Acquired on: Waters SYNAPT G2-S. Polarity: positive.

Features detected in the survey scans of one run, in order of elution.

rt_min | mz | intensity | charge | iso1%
13.35 | 815.320 | 4.9e2 | - | -
13.35 | 164.089 | 3.2e2 | - | -
13.37 | 115.735 | 4.3e2 | - | -
13.37 | 115.408 | 4.3e2 | - | -
13.37 | 115.718 | 3.5e2 | - | -
13.37 | 115.479 | 2.9e2 | - | -
13.39 | 115.764 | 5.2e2 | - | -
13.39 | 182.775 | 3.6e2 | - | -
13.41 | 115.428 | 4.6e2 | - | -
13.41 | 363.158 | 3.7e2 | - | -
13.41 | 302.100 | 3.6e2 | - | -
13.41 | 835.235 | 3.5e2 | - | -
13.42 | 115.815 | 4.9e2 | - | -
13.42 | 402.119 | 4.1e2 | - | -
13.42 | 287.088 | 4.1e2 | - | -
13.42 | 177.955 | 3.6e2 | - | -
13.42 | 240.229 | 3.3e2 | - | -
13.44 | 115.929 | 5.8e2 | - | -
13.44 | 115.367 | 3.5e2 | - | -
13.47 | 831.292 | 5.2e2 | - | -
13.47 | 691.586 | 4.6e2 | - | -
13.49 | 115.869 | 4.8e2 | - | -
13.50 | 159.005 | 4.0e2 | - | -
13.50 | 115.652 | 3.3e2 | - | -
13.52 | 182.187 | 5.0e2 | - | -
13.52 | 230.243 | 3.3e2 | - | -
13.55 | 115.660 | 3.4e2 | - | -
13.57 | 224.091 | 5.6e2 | - | -
13.57 | 228.086 | 3.7e2 | - | -
13.59 | 182.735 | 2.7e2 | - | -
13.61 | 124.085 | 5.3e2 | - | -
13.64 | 764.620 | 4.7e2 | - | -
13.66 | 115.823 | 5.7e2 | - | -
13.66 | 115.690 | 3.0e2 | - | -
13.67 | 177.955 | 4.1e2 | - | -
13.69 | 115.769 | 2.3e2 | - | -
13.74 | 729.280 | 5.3e2 | - | -
13.74 | 501.189 | 3.7e2 | - | -
13.74 | 335.336 | 3.0e2 | - | -
13.75 | 745.256 | 5.8e2 | - | -
13.75 | 310.126 | 5.5e2 | - | -
13.75 | 831.293 | 4.2e2 | - | -
13.75 | 473.127 | 4.0e2 | - | -
13.77 | 304.057 | 4.6e2 | - | -
13.77 | 287.088 | 3.5e2 | - | -
13.77 | 118.085 | 3.5e2 | - | -
13.77 | 334.130 | 3.2e2 | - | -
13.77 | 377.089 | 3.1e2 | - | -
13.77 | 164.091 | 3.1e2 | - | -
13.79 | 815.316 | 4.1e2 | - | -
13.79 | 724.325 | 3.8e2 | - | -
13.79 | 692.587 | 2.6e2 | - | -
13.81 | 240.229 | 5.1e2 | - | -
13.81 | 209.150 | 4.6e2 | - | -
13.81 | 294.169 | 3.9e2 | - | -
13.81 | 352.210 | 3.4e2 | - | -
13.81 | 269.299 | 3.4e2 | - | -
13.81 | 186.055 | 2.8e2 | - | -
13.81 | 344.109 | 2.8e2 | - | -
13.81 | 644.250 | 2.7e2 | - | -
13.81 | 360.082 | 2.7e2 | - | -
13.82 | 403.095 | 3.9e2 | - | -
13.82 | 739.615 | 3.6e2 | - | -
13.82 | 194.115 | 3.3e2 | - | -
13.84 | 360.121 | 3.4e2 | - | -
13.84 | 373.136 | 3.0e2 | - | -
13.84 | 346.066 | 2.8e2 | - | -
13.84 | 746.258 | 2.6e2 | - | -
13.84 | 155.068 | 2.2e2 | - | -
13.86 | 228.086 | 5.0e2 | - | -
13.86 | 306.301 | 3.1e2 | - | -
13.86 | 122.079 | 2.5e2 | - | -
13.86 | 112.048 | 2.5e2 | - | -
13.87 | 331.055 | 4.6e2 | - | -
13.87 | 724.323 | 4.1e2 | - | -
13.87 | 376.094 | 3.7e2 | - | -
13.87 | 330.094 | 3.1e2 | - | -
13.87 | 317.082 | 2.6e2 | - | -
13.87 | 346.305 | 2.6e2 | - | -
13.87 | 337.138 | 2.3e2 | - | -
13.89 | 316.082 | 5.5e2 | - | -
13.89 | 305.040 | 4.2e2 | - | -
13.89 | 500.475 | 2.4e2 | - | -
13.89 | 403.113 | 2.3e2 | - | -
13.89 | 312.150 | 2.2e2 | - | -
13.91 | 666.573 | 6.0e2 | - | -
13.91 | 348.320 | 3.9e2 | - | -
13.91 | 779.648 | 2.9e2 | - | -
13.93 | 516.537 | 4.7e2 | - | -
13.93 | 217.102 | 2.6e2 | - | -
13.93 | 387.093 | 2.6e2 | - | -
13.93 | 282.090 | 2.3e2 | - | -
13.93 | 290.069 | 2.2e2 | - | -
13.94 | 285.332 | 5.7e2 | - | -
13.94 | 752.627 | 5.4e2 | 1 | 77
13.94 | 302.099 | 4.5e2 | - | -
13.94 | 224.094 | 2.9e2 | - | -
13.94 | 366.404 | 2.8e2 | - | -
13.94 | 111.090 | 2.8e2 | - | -
13.96 | 573.190 | 4.4e2 | - | -
13.96 | 780.147 | 4.0e2 | - | -
13.96 | 460.471 | 3.8e2 | - | -
13.96 | 310.165 | 3.7e2 | - | -
13.96 | 103.954 | 2.3e2 | - | -
13.98 | 778.643 | 5.0e2 | 2 | 120
13.98 | 739.618 | 3.9e2 | - | -
13.98 | 326.958 | 3.5e2 | - | -
13.98 | 505.095 | 2.5e2 | - | -
14.01 | 394.434 | 4.1e2 | - | -
14.01 | 801.230 | 3.7e2 | 1 | 79
14.01 | 503.097 | 3.7e2 | - | -
14.01 | 528.506 | 3.0e2 | - | -
14.01 | 765.500 | 2.6e2 | - | -
14.02 | 488.500 | 4.1e2 | - | -
14.02 | 417.027 | 3.5e2 | - | -
14.04 | 402.403 | 2.7e2 | - | -
14.06 | 689.187 | 5.2e2 | 1 | 27
14.06 | 750.546 | 2.2e2 | - | -
14.09 | 782.137 | 2.9e2 | - | -
14.09 | 424.194 | 2.2e2 | - | -
14.11 | 765.508 | 6.0e2 | 1 | 63
14.11 | 488.505 | 3.2e2 | - | -
14.11 | 247.036 | 2.8e2 | - | -
14.11 | 474.996 | 2.3e2 | - | -
14.11 | 531.522 | 2.2e2 | - | -
14.13 | 430.077 | 3.5e2 | - | -
14.13 | 839.226 | 3.2e2 | - | -
14.13 | 818.207 | 2.4e2 | 1 | 73
14.13 | 291.989 | 2.3e2 | - | -
14.16 | 289.070 | 3.8e2 | - | -
14.16 | 689.195 | 3.6e2 | - | -
14.16 | 744.581 | 3.1e2 | - | -
14.16 | 355.364 | 2.4e2 | - | -
14.18 | 431.076 | 4.0e2 | - | -
14.19 | 278.097 | 2.4e2 | - | -
14.19 | 505.093 | 2.4e2 | - | -
14.21 | 127.072 | 2.7e2 | - | -
14.23 | 268.974 | 5.3e2 | - | -
14.23 | 727.551 | 3.3e2 | - | -
14.23 | 800.230 | 3.2e2 | - | -
14.23 | 357.006 | 2.5e2 | - | -
14.23 | 651.133 | 2.3e2 | - | -
14.23 | 328.958 | 2.2e2 | - | -
14.25 | 286.984 | 2.5e2 | - | -
14.27 | 538.154 | 6.0e2 | - | -
14.27 | 652.561 | 2.8e2 | - | -
14.27 | 814.633 | 2.7e2 | - | -
14.29 | 430.083 | 5.2e2 | - | -
14.29 | 792.665 | 3.2e2 | - | -
14.29 | 787.604 | 2.9e2 | - | -
14.31 | 343.010 | 4.2e2 | - | -
14.31 | 768.695 | 3.8e2 | - | -
14.31 | 543.562 | 3.4e2 | - | -
14.33 | 266.991 | 4.4e2 | - | -
14.33 | 651.555 | 4.1e2 | - | -
14.33 | 304.058 | 2.9e2 | - | -
14.33 | 836.746 | 2.4e2 | - | -
14.34 | 789.624 | 5.4e2 | - | -
14.34 | 780.698 | 4.5e2 | - | -
14.34 | 474.996 | 2.7e2 | - | -
14.36 | 749.533 | 3.7e2 | - | -
14.36 | 820.714 | 3.5e2 | - | -
14.36 | 801.627 | 3.1e2 | - | -
14.36 | 827.632 | 2.7e2 | - | -
14.36 | 769.696 | 2.6e2 | - | -
14.36 | 818.709 | 2.3e2 | 1 | 82
14.36 | 267.995 | 2.2e2 | - | -
14.38 | 692.596 | 5.1e2 | - | -
14.38 | 283.045 | 4.8e2 | - | -
14.38 | 209.009 | 4.6e2 | - | -
14.38 | 417.026 | 4.4e2 | - | -
14.38 | 782.718 | 4.3e2 | - | -
14.38 | 549.479 | 3.6e2 | - | -
14.38 | 666.591 | 3.1e2 | - | -
14.38 | 849.767 | 2.9e2 | - | -
14.38 | 846.691 | 2.8e2 | - | -
14.38 | 788.615 | 2.7e2 | - | -
14.38 | 754.675 | 2.7e2 | - | -
14.38 | 766.671 | 2.3e2 | - | -
14.39 | 489.048 | 5.2e2 | - | -
14.39 | 794.703 | 5.1e2 | - | -
14.39 | 223.060 | 4.2e2 | - | -
14.39 | 842.652 | 3.1e2 | - | -
14.39 | 813.632 | 2.8e2 | - | -
14.39 | 265.016 | 2.6e2 | - | -
14.39 | 528.502 | 2.5e2 | - | -
14.39 | 516.526 | 2.3e2 | - | -
14.39 | 823.736 | 2.2e2 | - | -
14.41 | 342.012 | 5.8e2 | - | -
14.41 | 846.737 | 3.8e2 | 1 | 68
14.41 | 359.116 | 3.2e2 | - | -
14.41 | 173.077 | 2.6e2 | - | -
14.43 | 843.664 | 5.8e2 | - | -
14.43 | 806.707 | 4.2e2 | - | -
14.43 | 783.716 | 3.7e2 | - | -
14.43 | 828.632 | 3.6e2 | - | -
14.43 | 430.078 | 3.2e2 | - | -
14.43 | 825.673 | 2.7e2 | - | -
14.43 | 761.585 | 2.5e2 | - | -
14.43 | 210.988 | 2.2e2 | - | -
14.45 | 324.981 | 4.9e2 | - | -
14.45 | 782.706 | 4.5e2 | - | -
14.45 | 199.178 | 3.5e2 | - | -
14.45 | 668.608 | 2.7e2 | - | -
14.45 | 827.641 | 2.6e2 | - | -
14.46 | 824.764 | 5.1e2 | - | -
14.46 | 781.697 | 3.8e2 | - | -
14.46 | 327.961 | 3.6e2 | - | -
14.46 | 371.096 | 2.9e2 | - | -
14.46 | 551.489 | 2.9e2 | - | -
14.46 | 371.059 | 2.5e2 | - | -
14.46 | 754.681 | 2.3e2 | - | -
14.48 | 291.990 | 3.2e2 | - | -
14.48 | 817.639 | 3.1e2 | - | -
14.50 | 780.690 | 3.5e2 | - | -
14.50 | 651.549 | 3.2e2 | - | -
14.50 | 792.697 | 2.9e2 | - | -
14.50 | 797.739 | 2.6e2 | - | -
14.50 | 744.543 | 2.4e2 | - | -
14.51 | 357.007 | 4.1e2 | - | -
14.54 | 834.740 | 5.5e2 | - | -
14.54 | 835.743 | 5.4e2 | - | -
14.54 | 822.751 | 4.9e2 | - | -
14.54 | 768.699 | 4.8e2 | - | -
14.54 | 283.043 | 4.3e2 | - | -
14.54 | 682.569 | 3.9e2 | - | -
14.54 | 832.726 | 3.5e2 | - | -
14.54 | 373.178 | 2.9e2 | - | -
14.54 | 209.167 | 2.8e2 | - | -
14.54 | 413.261 | 2.8e2 | - | -
14.54 | 552.495 | 2.5e2 | - | -
14.56 | 846.695 | 5.1e2 | - | -
14.56 | 416.035 | 4.6e2 | - | -
14.56 | 845.695 | 4.4e2 | - | -
14.56 | 801.680 | 4.3e2 | - | -
14.56 | 814.602 | 4.0e2 | - | -
14.56 | 827.648 | 3.9e2 | - | -
14.56 | 577.510 | 3.8e2 | - | -
14.56 | 792.659 | 3.8e2 | - | -
14.56 | 800.613 | 3.6e2 | 1 | 82
14.56 | 764.636 | 3.5e2 | - | -
14.56 | 825.684 | 3.4e2 | - | -
14.56 | 668.608 | 3.3e2 | - | -
14.56 | 846.749 | 3.1e2 | - | -
14.56 | 556.434 | 2.9e2 | - | -
14.56 | 573.185 | 2.7e2 | - | -
14.56 | 549.475 | 2.6e2 | - | -
14.56 | 815.593 | 2.6e2 | - | -
14.56 | 328.960 | 2.5e2 | - | -
14.56 | 802.626 | 2.5e2 | - | -
14.56 | 400.133 | 2.4e2 | - | -
14.58 | 781.138 | 5.6e2 | - | -
14.58 | 825.760 | 5.5e2 | - | -
14.58 | 765.509 | 4.9e2 | - | -
14.58 | 837.761 | 4.6e2 | 1 | 54
14.58 | 348.319 | 2.9e2 | - | -
14.58 | 786.592 | 2.2e2 | - | -
14.59 | 149.024 | 5.9e2 | - | -
14.59 | 799.237 | 4.8e2 | - | -
14.59 | 310.163 | 4.7e2 | - | -
14.59 | 504.101 | 4.1e2 | - | -
14.59 | 837.213 | 3.7e2 | - | -
14.59 | 829.710 | 3.5e2 | - | -
14.59 | 815.704 | 2.7e2 | - | -
14.59 | 589.507 | 2.6e2 | - | -
14.59 | 813.679 | 2.3e2 | - | -
14.59 | 338.337 | 2.3e2 | - | -
14.59 | 360.084 | 2.2e2 | - | -
14.61 | 831.678 | 4.8e2 | - | -
14.61 | 667.579 | 4.4e2 | - | -
14.61 | 429.234 | 4.1e2 | - | -
14.61 | 371.098 | 3.2e2 | - | -
14.61 | 413.258 | 3.1e2 | - | -
14.61 | 603.525 | 3.0e2 | - | -
14.61 | 563.491 | 2.9e2 | - | -
14.61 | 804.637 | 2.8e2 | - | -
14.61 | 839.693 | 2.7e2 | - | -
14.61 | 471.177 | 2.7e2 | - | -
14.63 | 530.520 | 4.0e2 | - | -
14.63 | 280.093 | 2.3e2 | - | -
14.63 | 841.717 | 2.2e2 | - | -
14.63 | 828.647 | 2.2e2 | - | -
14.65 | 537.479 | 5.6e2 | - | -
14.65 | 810.750 | 4.8e2 | 1 | 66
14.65 | 838.770 | 4.2e2 | - | -
14.65 | 815.633 | 3.9e2 | - | -
14.65 | 844.679 | 3.4e2 | - | -
14.65 | 652.561 | 3.2e2 | - | -
14.65 | 363.367 | 3.0e2 | - | -
14.65 | 324.142 | 2.4e2 | - | -
14.65 | 717.603 | 2.4e2 | - | -
14.66 | 194.076 | 5.9e2 | - | -
14.66 | 829.663 | 4.7e2 | 1 | 57
14.66 | 803.641 | 4.1e2 | - | -
14.66 | 637.296 | 3.9e2 | - | -
14.66 | 707.582 | 3.8e2 | 1 | 62
14.66 | 643.250 | 3.7e2 | - | -
14.66 | 217.102 | 3.3e2 | - | -
14.66 | 354.278 | 3.1e2 | - | -
14.68 | 551.494 | 4.8e2 | - | -
14.68 | 570.450 | 3.4e2 | - | -
14.68 | 696.638 | 3.3e2 | - | -
14.68 | 827.699 | 3.1e2 | - | -
14.68 | 707.122 | 2.7e2 | 1 | 56
14.68 | 820.735 | 2.5e2 | - | -
14.68 | 187.123 | 2.3e2 | - | -
14.70 | 389.390 | 4.8e2 | - | -
14.70 | 512.408 | 3.7e2 | - | -
14.70 | 815.692 | 3.6e2 | - | -
14.70 | 346.341 | 2.7e2 | - | -
14.70 | 394.434 | 2.5e2 | - | -
14.70 | 340.370 | 2.5e2 | - | -
14.70 | 308.182 | 2.5e2 | - | -
14.70 | 802.682 | 2.3e2 | - | -
14.71 | 829.716 | 4.3e2 | 1 | 47
14.71 | 801.236 | 3.2e2 | - | -
14.71 | 800.575 | 3.0e2 | - | -
14.71 | 502.489 | 2.6e2 | - | -
14.71 | 490.047 | 2.5e2 | - | -
14.71 | 833.668 | 2.2e2 | - | -
14.73 | 474.458 | 3.9e2 | - | -
14.73 | 214.250 | 3.8e2 | - | -
14.73 | 305.041 | 3.2e2 | - | -
14.73 | 334.132 | 2.5e2 | - | -
14.73 | 332.350 | 2.3e2 | - | -
14.75 | 539.155 | 5.5e2 | - | -
14.75 | 519.131 | 4.0e2 | - | -
14.75 | 818.656 | 3.9e2 | - | -
14.75 | 811.742 | 3.4e2 | - | -
14.75 | 529.509 | 2.8e2 | - | -
14.75 | 808.716 | 2.8e2 | - | -
14.75 | 472.443 | 2.7e2 | - | -
14.75 | 332.302 | 2.7e2 | - | -
14.75 | 345.148 | 2.6e2 | - | -
14.75 | 474.997 | 2.3e2 | - | -
14.77 | 689.196 | 5.0e2 | - | -
14.77 | 488.502 | 4.0e2 | - | -
14.77 | 705.605 | 3.3e2 | - | -
14.77 | 603.524 | 3.3e2 | - | -
14.77 | 614.476 | 3.1e2 | - | -
14.77 | 782.717 | 2.8e2 | - | -
14.77 | 403.406 | 2.8e2 | - | -
14.77 | 224.090 | 2.7e2 | - | -
14.77 | 638.297 | 2.5e2 | - | -
14.77 | 765.514 | 2.4e2 | - | -
14.77 | 429.228 | 2.4e2 | - | -
14.78 | 355.363 | 5.6e2 | 1 | 29
14.78 | 282.089 | 4.5e2 | - | -
14.78 | 801.229 | 4.0e2 | - | -
14.78 | 825.769 | 3.5e2 | - | -
14.78 | 766.517 | 3.2e2 | - | -
14.78 | 278.096 | 3.0e2 | - | -
14.78 | 343.007 | 2.9e2 | - | -
14.78 | 690.188 | 2.7e2 | - | -
14.78 | 615.448 | 2.6e2 | - | -
14.81 | 489.045 | 3.6e2 | - | -
14.81 | 579.654 | 2.8e2 | - | -
14.83 | 706.121 | 5.2e2 | - | -
14.83 | 528.503 | 4.0e2 | - | -
14.83 | 516.527 | 3.7e2 | - | -
14.83 | 530.523 | 3.2e2 | - | -
14.85 | 429.086 | 4.7e2 | - | -
14.85 | 800.239 | 4.5e2 | - | -
14.85 | 391.204 | 3.2e2 | - | -
14.85 | 166.083 | 2.5e2 | - | -
14.86 | 209.170 | 3.4e2 | - | -
14.86 | 681.481 | 2.8e2 | - | -
14.86 | 460.477 | 2.8e2 | - | -
14.86 | 556.435 | 2.3e2 | - | -
14.88 | 817.667 | 2.4e2 | - | -
14.90 | 402.401 | 4.8e2 | - | -
14.90 | 310.196 | 2.3e2 | - | -
14.91 | 692.596 | 5.0e2 | - | -
14.91 | 682.573 | 3.5e2 | - | -
14.91 | 570.451 | 2.7e2 | - | -
14.91 | 526.423 | 2.6e2 | - | -
14.91 | 148.085 | 2.2e2 | - | -
14.93 | 299.109 | 3.3e2 | - | -
14.93 | 523.589 | 3.2e2 | - | -
14.93 | 817.648 | 2.6e2 | - | -
14.95 | 615.171 | 3.1e2 | - | -
14.95 | 308.021 | 2.8e2 | - | -
14.95 | 267.995 | 2.7e2 | - | -
14.95 | 282.991 | 2.4e2 | - | -
14.97 | 295.124 | 3.6e2 | - | -
14.97 | 706.125 | 3.6e2 | - | -
14.97 | 764.200 | 3.0e2 | - | -
14.97 | 242.280 | 2.8e2 | - | -
14.97 | 287.090 | 2.7e2 | - | -
14.97 | 531.530 | 2.3e2 | - | -
14.98 | 299.105 | 4.8e2 | - | -
14.98 | 799.245 | 4.3e2 | - | -
14.98 | 297.041 | 4.3e2 | - | -
14.98 | 578.655 | 4.1e2 | - | -
14.98 | 224.087 | 3.2e2 | - | -
14.98 | 801.240 | 3.2e2 | - | -
14.98 | 801.622 | 2.6e2 | - | -
15.00 | 322.342 | 5.2e2 | - | -
15.00 | 521.129 | 2.2e2 | - | -
15.02 | 343.011 | 3.8e2 | - | -
